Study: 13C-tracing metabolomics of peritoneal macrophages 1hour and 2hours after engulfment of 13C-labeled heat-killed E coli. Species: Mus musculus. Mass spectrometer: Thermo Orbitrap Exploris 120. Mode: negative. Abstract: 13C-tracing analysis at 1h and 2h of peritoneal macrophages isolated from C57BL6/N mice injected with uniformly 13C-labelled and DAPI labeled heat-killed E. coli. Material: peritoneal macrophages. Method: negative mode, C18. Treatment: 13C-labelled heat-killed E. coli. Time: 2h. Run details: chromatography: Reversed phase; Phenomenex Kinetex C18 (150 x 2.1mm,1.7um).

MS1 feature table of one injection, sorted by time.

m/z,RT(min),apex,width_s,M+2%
407.283,2.13,1.7e5,10,-
831.595,2.13,1.4e5,2,-
241.074,2.13,9.3e4,3,-
381.195,2.13,5.0e5,9,-
194.082,2.13,2.6e5,2,-
392.292,2.13,2.2e5,6,-
429.333,2.13,2.0e5,2,-
373.135,2.13,1.5e5,9,-
327.218,2.13,1.2e5,2,-
586.532,2.13,1.0e5,2,-
378.301,2.14,2.4e5,8,-
390.295,2.14,2.0e5,2,-
390.276,2.14,2.0e5,11,-
423.145,2.14,1.8e5,11,-
515.235,2.14,1.7e5,4,-
399.252,2.14,1.3e5,8,-
433.336,2.14,1.2e5,4,-
845.611,2.14,2.1e5,9,-
427.189,2.14,1.9e5,2,-
444.198,2.14,1.8e5,5,-
522.390,2.14,1.8e5,7,-
160.038,2.14,1.7e5,10,-
783.902,2.14,1.5e5,2,-
122.072,2.14,1.3e5,2,-
237.098,2.14,1.1e5,1,-
135.971,2.14,1.1e5,2,-
89.024,2.14,1.0e5,2,-
240.077,2.14,9.7e4,2,-
408.269,2.14,4.9e5,4,-
345.283,2.14,2.4e5,11,-
372.139,2.14,1.6e5,7,-
403.325,2.15,4.7e5,14,-
253.145,2.15,2.4e5,2,-
500.279,2.15,2.0e5,2,-
375.314,2.15,2.0e5,3,-
613.400,2.15,1.9e5,3,-
431.177,2.15,1.7e5,7,-
842.548,2.15,1.4e5,2,-
389.264,2.15,1.3e5,2,-
389.237,2.15,1.3e5,2,-
